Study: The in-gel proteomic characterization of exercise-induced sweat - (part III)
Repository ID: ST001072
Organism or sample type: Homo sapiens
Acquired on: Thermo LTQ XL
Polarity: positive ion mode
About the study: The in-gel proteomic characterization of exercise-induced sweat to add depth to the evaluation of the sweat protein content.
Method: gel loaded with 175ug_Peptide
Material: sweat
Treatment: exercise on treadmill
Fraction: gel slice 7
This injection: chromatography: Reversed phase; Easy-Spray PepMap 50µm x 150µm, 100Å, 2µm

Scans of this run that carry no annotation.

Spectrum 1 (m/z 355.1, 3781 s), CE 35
- S, > 30 %: 267.1 336.8
- M, 10–30 %: 284.8
- W, ≤ 10 %: 337.9 339.0 354.7

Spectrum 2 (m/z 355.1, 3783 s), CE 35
- S, > 30 %: 267.1
- M, 10–30 %: 336.9
- W, ≤ 10 %: 285.0 336.3 337.9 339.0 354.7

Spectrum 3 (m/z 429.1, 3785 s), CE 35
- S, > 30 %: 341.0 410.7
- M, 10–30 %: 411.8 428.8
- W, ≤ 10 %: 334.8 358.3 372.9 384.9 387.9 390.9 392.8 401.7 408.9

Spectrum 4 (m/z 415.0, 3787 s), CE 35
- S, > 30 %: 327.0 396.8
- M, 10–30 %: 398.0 414.7
- W, ≤ 10 %: 278.9 321.1 342.9 344.3 345.1 368.9 370.7 371.7 378.9 386.7 387.7 394.7 399.0

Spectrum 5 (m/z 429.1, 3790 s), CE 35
- S, > 30 %: 341.1 410.8
- M, 10–30 %: 411.8
- W, ≤ 10 %: 334.9 349.5 358.3 359.0 384.8 386.0 387.9 390.9 392.8 393.8 396.7 401.9 409.0

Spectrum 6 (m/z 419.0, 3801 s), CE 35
- S, > 30 %: 400.9
- M, 10–30 %: 403.0 418.7
- W, ≤ 10 %: 330.0 374.7 375.8 377.8 382.8 391.7 398.8 400.1 401.8

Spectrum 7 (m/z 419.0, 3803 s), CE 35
- S, > 30 %: 400.9
- M, 10–30 %: 400.2 401.9 403.1 418.9
- W, ≤ 10 %: 325.0 330.1 346.2 372.9 375.0 376.0 377.7 383.0 386.9 390.8 392.0

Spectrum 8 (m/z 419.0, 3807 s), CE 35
- S, > 30 %: 400.9
- M, 10–30 %: 418.7
- W, ≤ 10 %: 324.9 330.0 375.0 376.0 378.1 380.9 382.9 384.0 390.8 391.9 401.8 403.0

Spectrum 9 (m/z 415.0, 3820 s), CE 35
- S, > 30 %: 326.9 396.8
- M, 10–30 %: 344.8 396.1 397.7 414.6
- W, ≤ 10 %: 321.0 325.0 346.6 353.8 370.8 371.8 376.9 379.0 387.0 387.7 394.8 399.0

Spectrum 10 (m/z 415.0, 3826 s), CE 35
- S, > 30 %: 327.0 396.8
- M, 10–30 %: 396.2 397.8 414.8
- W, ≤ 10 %: 321.0 342.7 344.3 345.0 370.7 372.0 376.8 379.0 386.3 398.8

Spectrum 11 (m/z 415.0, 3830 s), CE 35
- S, > 30 %: 326.9 396.8
- M, 10–30 %: 344.7 414.7
- W, ≤ 10 %: 325.8 353.6 371.0 371.9 373.9 376.8 378.2 378.9 386.5 387.4 394.8 397.9 399.2

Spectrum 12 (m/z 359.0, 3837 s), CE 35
- S, > 30 %: 340.4 341.0
- M, 10–30 %: 358.7
- W, ≤ 10 %: 269.0 269.8 315.0 316.0 318.0 321.0 323.0 326.8 338.9 341.9 342.9
